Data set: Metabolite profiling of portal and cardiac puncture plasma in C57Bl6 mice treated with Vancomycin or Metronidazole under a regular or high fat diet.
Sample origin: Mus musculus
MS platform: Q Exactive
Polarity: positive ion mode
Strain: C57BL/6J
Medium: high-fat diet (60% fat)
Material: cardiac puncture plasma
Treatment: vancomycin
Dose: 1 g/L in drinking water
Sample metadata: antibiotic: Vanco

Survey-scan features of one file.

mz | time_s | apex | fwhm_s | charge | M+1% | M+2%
542.247 | 111 | 2.7e5 | 3 | - | - | -
143.069 | 111 | 2.7e5 | 2 | - | - | -
392.370 | 111 | 2.1e5 | 3 | - | - | -
478.194 | 111 | 2.4e6 | 3 | 1 | 31 | -
231.158 | 111 | 1.5e6 | 4 | 1 | 12 | -
317.193 | 111 | 4.7e5 | 4 | - | - | -
265.142 | 111 | 3.5e5 | 7 | - | - | -
157.121 | 111 | 3.4e5 | 6 | - | - | -
151.111 | 111 | 3.1e5 | 6 | - | - | -
73.264 | 111 | 2.4e5 | 2 | - | - | -
133.100 | 111 | 2.3e5 | 2 | - | - | -
277.141 | 111 | 2.1e5 | 3 | - | - | -
300.186 | 111 | 2.1e5 | 6 | - | - | -
391.267 | 111 | 1.9e5 | 3 | - | - | -
197.116 | 111 | 9.0e5 | 5 | - | - | -
359.167 | 111 | 5.2e5 | 3 | - | - | -
394.204 | 111 | 4.2e5 | 4 | - | - | -
272.184 | 111 | 1.9e5 | 4 | - | - | -
515.319 | 111 | 1.8e5 | 2 | - | - | -
188.127 | 112 | 1.2e6 | 3 | - | - | -
242.137 | 112 | 1.1e6 | 5 | 1 | 17 | -
378.355 | 112 | 5.8e5 | 3 | - | - | -
380.189 | 112 | 3.4e5 | 3 | - | - | -
101.059 | 112 | 2.5e5 | 3 | - | - | -
480.210 | 112 | 2.5e5 | 3 | - | - | -
169.121 | 112 | 2.4e5 | 1 | - | - | -
196.125 | 112 | 2.1e5 | 7 | - | - | -
336.235 | 112 | 2.2e6 | 3 | 1 | 23 | -
207.100 | 112 | 2.9e5 | 5 | - | - | -
361.328 | 112 | 2.8e5 | 2 | - | - | -
147.064 | 112 | 2.3e5 | 2 | - | - | -
341.191 | 112 | 1.5e6 | 3 | 1 | 19 | -
192.137 | 112 | 1.2e6 | 3 | 1 | 13 | -
364.266 | 112 | 6.5e5 | 3 | - | - | -
442.203 | 112 | 5.6e5 | 2 | - | - | -
129.054 | 112 | 4.2e5 | 3 | - | - | -
176.070 | 112 | 2.3e5 | 2 | - | - | -
429.281 | 112 | 2.0e5 | 2 | - | - | -
83.085 | 112 | 2.0e5 | 2 | - | - | -
267.111 | 112 | 1.9e5 | 3 | - | - | -
75.176 | 112 | 1.8e5 | 1 | - | - | -
374.140 | 112 | 2.3e6 | 3 | 1 | 20 | -
364.339 | 112 | 1.2e6 | 3 | 1 | 31 | -
244.153 | 112 | 1.2e6 | 4 | - | - | -
304.209 | 112 | 1.1e6 | 3 | 1 | 22 | -
253.142 | 112 | 1.1e6 | 8 | - | - | -
209.116 | 112 | 9.9e5 | 7 | 1 | 20 | -
155.106 | 112 | 9.6e5 | 13 | - | - | -
137.095 | 112 | 7.5e5 | 10 | - | - | -
255.120 | 112 | 4.9e5 | 4 | - | - | -
250.163 | 112 | 4.7e5 | 3 | - | - | -
347.313 | 112 | 4.4e5 | 3 | - | - | -
181.085 | 112 | 4.1e5 | 5 | - | - | -
251.126 | 112 | 3.7e5 | 11 | - | - | -
345.152 | 112 | 3.3e5 | 3 | - | - | -
219.100 | 112 | 3.2e5 | 3 | - | - | -
272.147 | 112 | 2.0e5 | 8 | - | - | -
223.975 | 112 | 1.9e5 | 3 | - | - | -
482.192 | 112 | 1.8e5 | 3 | - | - | -
279.017 | 113 | 2.2e6 | 4 | - | - | -
310.059 | 113 | 8.3e5 | 3 | - | - | -
191.163 | 113 | 6.0e5 | 3 | - | - | -
228.122 | 113 | 5.6e5 | 6 | - | - | -
214.106 | 113 | 4.4e5 | 4 | - | - | -
282.028 | 113 | 4.3e5 | 3 | - | - | -
354.334 | 113 | 4.3e5 | 3 | - | - | -
109.064 | 113 | 3.4e5 | 4 | - | - | -
129.090 | 113 | 3.3e5 | 1 | - | - | -
333.188 | 113 | 3.2e5 | 3 | - | - | -
356.130 | 113 | 2.9e5 | 2 | - | - | -
299.136 | 113 | 2.8e5 | 6 | - | - | -
174.083 | 113 | 2.6e5 | 2 | - | - | -
217.142 | 113 | 2.4e5 | 2 | - | - | -
115.038 | 113 | 2.1e5 | 2 | - | - | -
633.250 | 113 | 2.0e5 | 3 | - | - | -
599.245 | 113 | 1.8e5 | 2 | - | - | -
190.106 | 113 | 7.8e5 | 3 | - | - | -
205.121 | 113 | 6.1e5 | 2 | - | - | -
501.303 | 113 | 5.6e5 | 3 | - | - | -
440.309 | 113 | 4.1e5 | 2 | - | - | -
179.106 | 113 | 3.9e5 | 6 | - | - | -
111.043 | 113 | 3.6e5 | 3 | - | - | -
359.157 | 113 | 3.1e5 | 2 | - | - | -
228.231 | 113 | 2.6e5 | 2 | - | - | -
595.250 | 113 | 2.0e5 | 2 | - | - | -
197.080 | 113 | 1.9e5 | 3 | - | - | -
311.219 | 113 | 1.9e5 | 6 | - | - | -
657.250 | 113 | 1.9e5 | 2 | - | - | -
256.116 | 113 | 1.4e6 | 3 | 1 | 13 | -
325.116 | 113 | 1.3e6 | 5 | 1 | 21 | -
113.059 | 113 | 1.2e6 | 4 | - | - | -
350.324 | 113 | 1.1e6 | 2 | 1 | 22 | 81
183.101 | 113 | 1.1e6 | 9 | - | - | -
224.090 | 113 | 8.4e5 | 2 | - | - | -
220.059 | 113 | 5.5e5 | 2 | - | - | -
333.297 | 113 | 4.9e5 | 2 | - | - | -
211.095 | 113 | 4.1e5 | 5 | - | - | -
473.271 | 113 | 3.9e5 | 3 | - | - | -
71.794 | 113 | 3.9e5 | 2 | - | - | -
139.111 | 113 | 3.2e5 | 7 | - | - | -
343.126 | 113 | 2.6e5 | 3 | - | - | -
266.231 | 113 | 2.1e5 | 2 | - | - | -
452.246 | 113 | 2.0e5 | 1 | - | - | -
376.209 | 113 | 1.9e5 | 2 | - | - | -
285.167 | 114 | 1.9e6 | 5 | 1 | 19 | 40
141.054 | 114 | 1.7e6 | 4 | - | - | -
249.204 | 114 | 1.2e6 | 2 | 1 | 21 | -
100.075 | 114 | 9.4e5 | 2 | - | - | -
261.204 | 114 | 6.6e5 | 3 | - | - | -
351.254 | 114 | 6.2e5 | 6 | - | - | -
243.194 | 114 | 6.1e5 | 4 | - | - | -
149.059 | 114 | 5.9e5 | 2 | - | - | -
71.085 | 114 | 5.4e5 | 2 | - | - | -
165.090 | 114 | 5.0e5 | 5 | - | - | -
441.245 | 114 | 4.2e5 | 3 | - | - | -
401.250 | 114 | 4.0e5 | 2 | - | - | -
121.064 | 114 | 4.0e5 | 3 | - | - | -
347.204 | 114 | 3.7e5 | 3 | - | - | -
118.085 | 114 | 2.9e5 | 2 | - | - | -
237.991 | 114 | 2.8e5 | 4 | - | - | -
483.292 | 114 | 2.7e5 | 2 | - | - | -
487.287 | 114 | 2.4e5 | 3 | - | - | -
336.308 | 114 | 2.1e6 | 2 | 1 | 22 | -
361.173 | 114 | 1.7e6 | 2 | 1 | 26 | -
319.282 | 114 | 1.2e6 | 2 | 1 | 26 | -
267.118 | 114 | 7.2e5 | 3 | - | - | -
459.256 | 114 | 5.2e5 | 3 | - | - | -
258.205 | 114 | 5.2e5 | 4 | - | - | -
303.178 | 114 | 3.8e5 | 5 | - | - | -
295.012 | 114 | 3.7e5 | 2 | - | - | -
319.228 | 114 | 3.6e5 | 2 | - | - | -
431.224 | 114 | 3.6e5 | 3 | - | - | -
492.210 | 114 | 3.4e5 | 2 | - | - | -
494.189 | 114 | 3.3e5 | 7 | - | - | -
413.214 | 114 | 2.8e5 | 3 | - | - | -
536.340 | 114 | 2.7e5 | 3 | - | - | -
180.068 | 114 | 2.6e5 | 2 | - | - | -
415.266 | 114 | 2.5e5 | 2 | - | - | -
253.178 | 114 | 2.4e5 | 2 | - | - | -
244.124 | 114 | 2.4e5 | 5 | - | - | -
344.276 | 114 | 2.4e5 | 2 | - | - | -
627.239 | 114 | 2.3e5 | 2 | - | - | -
323.083 | 114 | 2.0e5 | 2 | - | - | -
225.111 | 114 | 1.6e6 | 4 | 1 | 14 | -
358.145 | 114 | 9.4e5 | 3 | - | - | -
260.148 | 114 | 5.9e5 | 3 | - | - | -
393.162 | 114 | 5.9e5 | 2 | - | - | -
226.106 | 114 | 3.6e5 | 3 | - | - | -
232.153 | 114 | 2.1e6 | 2 | 1 | 13 | -
209.077 | 114 | 1.9e6 | 2 | - | - | -
313.160 | 114 | 1.1e6 | 3 | - | - | -
118.064 | 114 | 7.0e5 | 8 | - | - | -
631.271 | 114 | 4.8e5 | 2 | 1 | 34 | -
127.111 | 114 | 4.4e5 | 3 | - | - | -
274.164 | 114 | 4.2e5 | 7 | - | - | -
359.203 | 114 | 3.9e5 | 3 | - | - | -
297.204 | 114 | 3.8e5 | 2 | - | - | -
387.234 | 114 | 2.9e5 | 3 | - | - | -
345.224 | 114 | 2.8e5 | 2 | - | - | -
229.106 | 114 | 2.4e5 | 2 | - | - | -
455.260 | 114 | 2.0e5 | 1 | - | - | -
584.219 | 114 | 1.8e5 | 2 | - | - | -
414.171 | 115 | 1.7e6 | 2 | 1 | 22 | -
105.069 | 115 | 9.7e5 | 2 | - | - | -
81.069 | 115 | 8.5e5 | 3 | - | - | -
125.059 | 115 | 8.0e5 | 2 | - | - | -
346.165 | 115 | 6.6e5 | 2 | - | - | -
133.064 | 115 | 5.5e5 | 2 | - | - | -
144.981 | 115 | 5.4e5 | 2 | - | - | -
258.168 | 115 | 4.6e5 | 2 | - | - | -
79.054 | 115 | 4.5e5 | 3 | - | - | -
647.153 | 115 | 4.5e5 | 2 | - | - | -
97.064 | 115 | 4.4e5 | 3 | - | - | -
210.111 | 115 | 4.1e5 | 3 | - | - | -
299.145 | 115 | 3.5e5 | 3 | - | - | -
508.204 | 115 | 3.4e5 | 5 | - | - | -
427.229 | 115 | 3.3e5 | 2 | - | - | -
331.172 | 115 | 2.0e5 | 2 | - | - | -
95.085 | 115 | 1.7e6 | 2 | - | - | -
432.182 | 115 | 1.4e6 | 2 | 1 | 22 | -
283.188 | 115 | 1.1e6 | 2 | 1 | 20 | -
248.147 | 115 | 1.1e6 | 4 | - | - | -
237.147 | 115 | 9.2e5 | 3 | - | - | -
177.090 | 115 | 8.2e5 | 5 | - | - | -
191.106 | 115 | 7.0e5 | 3 | - | - | -
233.173 | 115 | 6.1e5 | 2 | - | - | -
336.323 | 115 | 5.7e5 | 2 | - | - | -
149.095 | 115 | 3.5e5 | 4 | - | - | -
373.219 | 115 | 3.2e5 | 3 | - | - | -
613.260 | 115 | 2.9e5 | 3 | - | - | -
512.199 | 115 | 1.9e5 | 2 | - | - | -
223.095 | 115 | 1.8e5 | 3 | - | - | -
343.162 | 115 | 1.8e5 | 3 | - | - | -
173.080 | 115 | 2.6e6 | 5 | - | - | -
155.069 | 115 | 2.3e6 | 3 | 1 | 8 | -
243.121 | 115 | 1.6e6 | 6 | - | - | -
137.059 | 115 | 1.6e6 | 2 | - | - | -
195.101 | 115 | 1.3e6 | 5 | 1 | 19 | -
294.189 | 115 | 1.1e6 | 2 | - | - | -
269.173 | 115 | 1.1e6 | 5 | 1 | 21 | -
